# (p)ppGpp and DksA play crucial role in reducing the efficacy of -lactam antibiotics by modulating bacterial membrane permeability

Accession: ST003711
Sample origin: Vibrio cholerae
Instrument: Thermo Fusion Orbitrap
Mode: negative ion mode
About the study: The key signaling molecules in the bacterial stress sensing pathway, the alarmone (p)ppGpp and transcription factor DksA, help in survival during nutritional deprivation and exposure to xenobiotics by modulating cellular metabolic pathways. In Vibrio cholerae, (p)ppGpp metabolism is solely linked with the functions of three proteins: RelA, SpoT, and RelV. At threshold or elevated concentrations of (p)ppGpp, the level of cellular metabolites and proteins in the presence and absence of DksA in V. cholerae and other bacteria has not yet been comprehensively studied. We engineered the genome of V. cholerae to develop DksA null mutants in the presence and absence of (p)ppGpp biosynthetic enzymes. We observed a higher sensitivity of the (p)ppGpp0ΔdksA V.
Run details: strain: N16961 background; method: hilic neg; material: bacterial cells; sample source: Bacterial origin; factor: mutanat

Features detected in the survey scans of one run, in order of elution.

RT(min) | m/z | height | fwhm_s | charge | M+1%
21.91 | 118.931 | 3.9e4 | 30 | - | -
21.94 | 664.456 | 6.9e3 | 37 | - | -
21.94 | 450.617 | 6.0e3 | 39 | - | -
21.94 | 120.057 | 5.0e3 | 16 | - | -
22.00 | 199.805 | 3.9e4 | 41 | - | -
22.00 | 201.802 | 8.5e3 | 62 | - | -
22.00 | 352.213 | 4.9e3 | 57 | - | -
22.00 | 435.270 | 4.7e3 | 20 | - | -
22.03 | 328.901 | 5.7e3 | 62 | - | -
22.03 | 630.522 | 4.7e3 | 18 | - | -
22.03 | 668.478 | 4.7e3 | 16 | - | -
22.06 | 444.625 | 6.7e3 | 44 | - | -
22.06 | 461.040 | 4.7e3 | 20 | - | -
22.09 | 169.877 | 5.8e3 | 11 | - | -
22.09 | 380.225 | 5.2e3 | 14 | - | -
22.09 | 258.840 | 4.8e3 | 21 | - | -
22.12 | 828.294 | 5.8e3 | 43 | - | -
22.12 | 157.052 | 5.0e3 | 35 | - | -
22.15 | 374.986 | 5.4e3 | 16 | - | -
22.15 | 132.954 | 4.9e3 | 41 | - | -
22.18 | 128.959 | 5.1e4 | 43 | - | -
22.18 | 404.952 | 5.0e3 | 21 | - | -
22.21 | 538.526 | 1.1e4 | 37 | - | -
22.21 | 332.773 | 5.1e3 | 20 | - | -
22.21 | 145.087 | 4.5e3 | 21 | - | -
22.30 | 466.592 | 5.0e3 | 20 | - | -
22.33 | 668.420 | 6.0e3 | 34 | - | -
22.36 | 328.901 | 5.5e3 | 32 | - | -
22.36 | 169.877 | 5.4e3 | 14 | - | -
22.36 | 193.816 | 5.3e3 | 25 | - | -
22.39 | 444.625 | 5.6e3 | 14 | - | -
22.42 | 296.919 | 5.8e3 | 89 | - | -
22.42 | 418.845 | 4.8e3 | 27 | - | -
22.47 | 102.064 | 6.2e3 | 94 | - | -
22.47 | 299.259 | 4.8e3 | 37 | - | -
22.56 | 169.877 | 7.2e3 | 16 | - | -
22.56 | 218.986 | 4.9e3 | 18 | - | -
22.59 | 358.834 | 6.0e3 | 20 | - | -
22.59 | 334.789 | 4.7e3 | 28 | - | -
22.62 | 428.753 | 4.8e3 | 11 | - | -
22.65 | 113.061 | 4.7e3 | 76 | - | -
22.68 | 121.039 | 5.9e3 | 16 | - | -
22.68 | 664.456 | 5.1e3 | 23 | - | -
22.74 | 108.021 | 7.4e3 | 35 | - | -
22.74 | 435.270 | 6.6e3 | 18 | - | -
22.74 | 142.051 | 5.3e3 | 23 | - | -
